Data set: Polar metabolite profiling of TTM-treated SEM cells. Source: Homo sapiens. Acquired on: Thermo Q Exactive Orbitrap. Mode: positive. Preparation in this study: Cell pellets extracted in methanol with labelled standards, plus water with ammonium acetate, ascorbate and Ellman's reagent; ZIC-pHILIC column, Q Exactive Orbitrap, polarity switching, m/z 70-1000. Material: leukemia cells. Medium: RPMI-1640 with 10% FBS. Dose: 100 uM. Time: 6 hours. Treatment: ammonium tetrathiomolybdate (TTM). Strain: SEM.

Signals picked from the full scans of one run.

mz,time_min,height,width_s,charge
282.119,8.75,4.1e6,28,1
94.062,8.75,1.6e6,12,-
129.066,8.75,1.2e6,12,-
333.087,8.77,3.9e7,36,1
268.103,8.77,7.4e6,28,-
250.093,8.77,4.4e6,32,1
336.091,8.77,4.1e6,36,-
350.109,8.77,1.3e6,22,1
218.114,8.77,1.1e6,29,-
173.056,8.79,1.9e6,13,1
155.046,8.81,2.7e6,13,1
408.115,8.81,1.8e6,22,1
355.069,8.83,2.4e6,62,-
170.045,8.85,1.3e6,65,-
170.058,8.91,7.6e6,20,1
348.071,8.91,2.9e6,14,1
228.111,8.91,2.1e6,16,-
120.066,8.97,1.3e7,15,1
664.118,8.97,8.6e6,14,1
122.097,8.97,2.5e6,150,-
312.093,8.97,2.3e6,33,-
102.128,8.97,1.5e6,389,-
146.093,8.99,8.2e6,10,1
123.056,8.99,1.7e6,20,-
101.071,9.00,2.0e6,7,1
84.045,9.04,7.7e6,8,1
201.051,9.04,1.5e6,13,1
205.130,9.04,1.5e6,20,-
219.062,9.04,1.2e6,13,-
147.077,9.06,1.6e8,17,1
130.050,9.06,1.2e8,18,1
126.022,9.06,1.8e7,14,1
171.077,9.06,3.2e6,18,1
249.109,9.08,5.6e6,22,-
101.071,9.08,2.1e6,12,1
148.074,9.08,1.3e6,20,-
169.059,9.08,1.3e6,20,-
74.097,9.18,6.4e6,33,-
133.061,9.20,1.0e7,10,1
342.104,9.20,1.1e6,18,1
263.088,9.23,3.0e6,20,1
122.097,9.23,2.4e6,45,-
190.072,9.23,2.2e6,17,1
74.097,9.25,5.8e6,13,-
90.055,9.25,2.5e6,17,-
363.093,9.27,1.0e6,27,-
233.077,9.33,1.7e6,20,-
104.071,9.35,1.1e6,36,-
290.099,9.41,2.9e6,13,1
192.087,9.43,5.2e6,28,1
298.114,9.43,3.0e6,22,1
252.108,9.45,2.2e6,28,1
180.087,9.49,7.4e6,22,1
144.066,9.49,4.7e6,22,1
162.077,9.50,2.8e7,22,1
149.064,9.50,1.3e7,13,1
165.089,9.50,6.2e6,58,-
156.077,9.50,4.6e6,54,1
76.040,9.50,2.4e6,15,-
136.064,9.50,9.9e5,9,-
148.061,9.52,2.4e8,11,1
212.096,9.52,1.7e7,51,-
84.045,9.52,1.3e7,9,1
102.055,9.52,1.0e7,13,1
270.149,9.52,3.7e6,56,1
216.064,9.52,2.9e6,11,1
136.061,9.54,9.0e6,6,-
106.050,9.54,6.3e6,22,1
154.075,9.54,3.3e6,13,-
118.079,9.54,1.4e6,31,-
340.029,9.54,1.0e6,18,-
74.097,9.56,6.1e6,18,-
206.056,9.56,2.7e6,35,1
125.000,9.56,1.8e6,39,-
184.081,9.56,1.7e6,24,-
185.071,9.56,1.1e6,41,-
184.074,9.60,3.0e8,39,1
262.051,9.60,1.4e7,38,1
367.140,9.60,1.3e7,13,1
399.145,9.60,1.2e7,16,1
427.107,9.60,1.1e6,10,-
159.077,9.68,1.8e6,15,-
176.103,9.70,2.0e6,14,-
200.056,9.70,2.0e6,67,-
118.050,9.70,1.1e6,20,-
136.061,9.72,2.4e7,10,1
134.045,9.72,2.5e6,12,-
527.053,9.72,2.0e6,16,-
688.137,9.73,4.7e6,15,1
242.127,9.73,2.0e6,39,-
176.056,9.73,1.6e6,14,-
505.071,9.75,6.7e7,14,1
104.107,9.75,2.2e7,8,-
508.075,9.75,7.3e6,14,1
306.076,9.75,1.5e6,12,1
184.067,9.77,1.6e6,30,-
74.097,9.79,5.2e6,14,-
220.082,9.79,3.6e6,23,1
328.124,9.79,3.6e6,24,-
186.078,9.79,2.5e6,39,-
